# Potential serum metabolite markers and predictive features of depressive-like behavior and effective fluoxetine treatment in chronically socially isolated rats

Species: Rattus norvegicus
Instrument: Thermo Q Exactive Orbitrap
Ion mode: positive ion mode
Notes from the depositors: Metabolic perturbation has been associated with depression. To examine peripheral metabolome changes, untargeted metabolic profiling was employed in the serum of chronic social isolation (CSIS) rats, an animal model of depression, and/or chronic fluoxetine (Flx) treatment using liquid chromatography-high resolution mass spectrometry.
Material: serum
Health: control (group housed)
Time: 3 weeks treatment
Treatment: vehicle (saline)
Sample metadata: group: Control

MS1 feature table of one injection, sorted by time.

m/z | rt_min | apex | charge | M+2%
123.0913 | 13.96 | 2.5e4 | - | -
210.0570 | 13.96 | 2.4e4 | - | -
390.0886 | 13.96 | 2.4e4 | - | -
811.6000 | 13.96 | 2.2e4 | - | -
64.0166 | 13.96 | 2.2e4 | - | -
206.0726 | 13.96 | 2.1e4 | - | -
170.1171 | 13.96 | 2.0e4 | - | -
185.1280 | 14.02 | 1.7e5 | - | -
213.1594 | 14.02 | 1.1e5 | - | -
83.0801 | 14.02 | 7.0e4 | - | -
338.0494 | 14.02 | 4.8e4 | - | -
380.0148 | 14.02 | 2.7e4 | - | -
85.0759 | 14.02 | 2.1e4 | - | -
202.1222 | 14.02 | 1.9e4 | - | -
83.0681 | 14.07 | 8.4e4 | - | -
234.1078 | 14.07 | 6.1e4 | - | -
83.0440 | 14.07 | 2.4e4 | - | -
174.1121 | 14.07 | 1.9e4 | - | -
61.0398 | 14.13 | 8.8e5 | - | -
231.1696 | 14.13 | 7.9e5 | 1 | -
130.1588 | 14.13 | 5.1e5 | - | -
130.0860 | 14.13 | 3.7e5 | - | -
173.1281 | 14.13 | 7.9e4 | - | -
157.0604 | 14.13 | 5.1e4 | - | -
253.1512 | 14.13 | 4.4e4 | - | -
365.0686 | 14.13 | 4.2e4 | - | -
663.3177 | 14.13 | 4.2e4 | - | -
100.0721 | 14.13 | 3.1e4 | - | -
137.9982 | 14.13 | 2.6e4 | - | -
101.0725 | 14.13 | 2.6e4 | - | -
154.0858 | 14.13 | 2.2e4 | - | -
108.0572 | 14.13 | 2.1e4 | - | -
152.9946 | 14.13 | 1.9e4 | - | -
354.9306 | 14.13 | 1.9e4 | - | -
89.0424 | 14.13 | 1.9e4 | - | -
123.0852 | 14.18 | 1.4e6 | 1 | -
104.1067 | 14.18 | 1.3e6 | - | -
144.9818 | 14.18 | 9.7e5 | - | -
88.0755 | 14.18 | 8.6e5 | - | -
60.0558 | 14.18 | 4.5e5 | - | -
147.1124 | 14.18 | 6.1e4 | - | -
182.0809 | 14.18 | 2.7e4 | - | -
368.4238 | 14.18 | 2.5e4 | - | -
242.1021 | 14.18 | 2.4e4 | - | -
545.3412 | 14.18 | 2.3e4 | - | -
165.0098 | 14.18 | 2.3e4 | - | -
351.1572 | 14.18 | 1.9e4 | - | -
161.1280 | 14.24 | 1.5e5 | - | -
239.0689 | 14.24 | 1.2e5 | - | -
248.1385 | 14.24 | 7.3e4 | - | -
270.9768 | 14.24 | 4.6e4 | - | -
254.1492 | 14.24 | 3.8e4 | - | -
713.8400 | 14.24 | 3.5e4 | 2 | -
182.0088 | 14.24 | 2.0e4 | - | -
133.1327 | 14.29 | 1.3e5 | - | -
105.0422 | 14.35 | 1.0e6 | - | -
83.0810 | 14.35 | 4.9e4 | - | -
239.1380 | 14.35 | 2.1e4 | - | -
107.9666 | 14.40 | 4.4e4 | - | -
229.1290 | 14.46 | 1.3e6 | 1 | -
296.1266 | 14.46 | 2.3e5 | - | -
251.1108 | 14.46 | 1.7e5 | - | -
273.0926 | 14.46 | 9.7e4 | - | -
80.9478 | 14.46 | 5.5e4 | - | -
180.0653 | 14.46 | 2.7e4 | - | -
112.0866 | 14.46 | 2.0e4 | - | -
406.3279 | 14.46 | 2.0e4 | - | -
241.0287 | 14.46 | 1.9e4 | - | -
72.0807 | 14.51 | 1.2e6 | 1 | -
187.1437 | 14.51 | 4.2e5 | - | -
134.1366 | 14.51 | 3.5e5 | - | -
227.1748 | 14.51 | 4.8e4 | - | -
209.1260 | 14.51 | 4.7e4 | - | -
684.2528 | 14.51 | 3.1e4 | - | -
117.1020 | 14.51 | 2.0e4 | - | -
413.2647 | 14.57 | 2.8e4 | - | -
82.9448 | 14.57 | 2.1e4 | - | -
105.0421 | 14.62 | 1.1e6 | - | -
90.0911 | 14.62 | 5.7e5 | - | -
123.0550 | 14.62 | 5.0e5 | - | -
84.0572 | 14.62 | 4.7e5 | - | -
135.0025 | 14.62 | 1.1e5 | - | -
103.1227 | 14.62 | 4.2e4 | - | -
83.0444 | 14.62 | 2.5e4 | - | -
74.0963 | 14.68 | 1.6e6 | - | -
180.0862 | 14.68 | 6.6e5 | - | -
60.0558 | 14.68 | 4.3e5 | - | -
88.0391 | 14.68 | 3.5e5 | - | -
162.0757 | 14.68 | 3.2e5 | - | -
204.1470 | 14.68 | 1.7e5 | - | -
172.1076 | 14.68 | 1.5e5 | - | -
202.0681 | 14.68 | 1.2e5 | - | -
203.1398 | 14.68 | 9.4e4 | - | -
83.0678 | 14.68 | 9.3e4 | - | -
203.1574 | 14.68 | 8.1e4 | - | -
460.2498 | 14.68 | 8.1e4 | - | -
717.3503 | 14.68 | 4.6e4 | - | -
203.1626 | 14.68 | 4.0e4 | - | -
136.0479 | 14.68 | 3.4e4 | - | -
322.1861 | 14.68 | 3.0e4 | - | -
388.3408 | 14.68 | 2.4e4 | - | -
213.9824 | 14.68 | 2.4e4 | - | -
256.1366 | 14.68 | 2.1e4 | - | -
225.1956 | 14.68 | 2.0e4 | - | -
165.1118 | 14.68 | 1.9e4 | - | -
199.1185 | 14.73 | 2.5e5 | - | -
205.1549 | 14.73 | 3.0e4 | - | -
381.2590 | 14.73 | 1.9e4 | - | -
198.1233 | 14.79 | 1.2e6 | 1 | -
220.1051 | 14.79 | 5.3e5 | - | -
154.1335 | 14.79 | 2.9e5 | - | -
212.1389 | 14.79 | 6.0e4 | - | -
112.1118 | 14.79 | 2.2e4 | - | -
260.1597 | 14.85 | 2.9e5 | 1 | -
255.1332 | 14.85 | 1.9e5 | - | -
266.1856 | 14.85 | 6.9e4 | - | -
100.0789 | 14.85 | 2.6e4 | - | -
196.0035 | 14.85 | 1.9e4 | - | -
172.0964 | 14.85 | 1.9e4 | - | -
225.1317 | 14.90 | 2.4e5 | - | -
158.1285 | 14.90 | 1.2e5 | - | -
247.1135 | 14.90 | 4.9e4 | - | -
621.0143 | 14.90 | 2.9e4 | - | -
884.7044 | 14.95 | 1.2e5 | - | -
404.1742 | 14.95 | 7.2e4 | - | -
884.4550 | 14.95 | 7.0e4 | 2 | -
217.1541 | 15.06 | 9.3e4 | - | -
174.0814 | 15.06 | 2.3e4 | - | -
168.1492 | 15.06 | 2.2e4 | - | -
277.2000 | 15.06 | 2.0e4 | - | -
197.1029 | 15.12 | 5.4e5 | - | -
123.0400 | 15.12 | 3.7e5 | 1 | -
180.0862 | 15.12 | 1.6e5 | - | -
219.0847 | 15.12 | 1.5e5 | - | -
206.1140 | 15.12 | 9.8e4 | - | -
247.1393 | 15.12 | 9.5e4 | - | -
211.1185 | 15.12 | 9.1e4 | - | -
110.0711 | 15.12 | 7.1e4 | - | -
170.0407 | 15.12 | 6.1e4 | - | -
114.5582 | 15.12 | 4.5e4 | - | -
152.0815 | 15.12 | 4.1e4 | - | -
83.0799 | 15.12 | 4.0e4 | - | -
71.0127 | 15.12 | 2.2e4 | - | -
276.1546 | 15.17 | 3.6e5 | 1 | -
152.0357 | 15.17 | 2.7e5 | 1 | 8
124.0886 | 15.17 | 1.5e5 | - | -
61.0286 | 15.17 | 1.4e5 | - | -
94.0449 | 15.17 | 1.3e5 | - | -
166.0510 | 15.17 | 8.7e4 | - | -
189.0729 | 15.17 | 5.0e4 | - | -
124.0237 | 15.17 | 3.8e4 | - | -
228.0964 | 15.17 | 3.2e4 | - | -
225.1228 | 15.23 | 4.7e5 | 1 | -
219.1334 | 15.23 | 3.2e5 | - | -
167.0481 | 15.23 | 1.1e5 | - | -
288.1181 | 15.23 | 8.9e4 | - | -
110.0080 | 15.23 | 8.8e4 | - | -
83.0517 | 15.23 | 7.3e4 | - | -
166.0640 | 15.23 | 5.2e4 | - | -
238.1086 | 15.23 | 5.0e4 | - | -
174.1120 | 15.23 | 2.3e4 | - | -
216.1450 | 15.28 | 2.6e5 | - | -
317.1809 | 15.28 | 2.0e5 | - | -
223.0742 | 15.28 | 1.7e5 | - | -
141.0505 | 15.28 | 3.6e4 | - | -
188.1267 | 15.28 | 2.6e4 | - | -
130.0860 | 15.34 | 7.8e5 | - | -
241.0304 | 15.34 | 7.4e5 | - | -
196.1531 | 15.34 | 6.4e5 | - | -
143.1175 | 15.34 | 5.7e5 | - | -
245.0375 | 15.34 | 3.7e5 | - | -
249.0445 | 15.34 | 2.6e5 | - | -
279.6853 | 15.34 | 2.4e5 | 2 | -
210.1207 | 15.34 | 2.3e5 | - | -
285.1184 | 15.34 | 1.8e5 | - | -
239.1383 | 15.34 | 1.0e5 | - | -
108.5761 | 15.34 | 1.0e5 | - | -
83.0683 | 15.34 | 7.5e4 | - | -
113.1070 | 15.34 | 3.7e4 | - | -
151.0300 | 15.34 | 3.1e4 | - | -
152.0258 | 15.34 | 2.9e4 | - | -
87.0996 | 15.34 | 2.5e4 | - | -
132.0805 | 15.34 | 2.1e4 | - | -
104.1068 | 15.39 | 1.6e6 | - | -
165.0506 | 15.39 | 7.8e5 | 1 | -
114.0660 | 15.39 | 7.2e5 | - | -
130.1588 | 15.39 | 5.4e5 | - | -
192.0613 | 15.39 | 5.4e5 | 1 | 15
123.0401 | 15.39 | 4.4e5 | 1 | 13
141.1132 | 15.39 | 3.8e5 | - | -
104.0704 | 15.39 | 3.3e5 | - | -
164.0665 | 15.39 | 3.0e5 | 1 | -
203.1386 | 15.39 | 1.5e5 | - | -
223.9878 | 15.39 | 1.0e5 | - | -
206.0769 | 15.39 | 8.5e4 | - | -
169.0454 | 15.39 | 6.2e4 | - | -
143.0812 | 15.39 | 4.6e4 | - | -
238.0887 | 15.39 | 4.2e4 | - | -
137.0706 | 15.39 | 3.1e4 | - | -
211.0559 | 15.39 | 2.9e4 | - | -
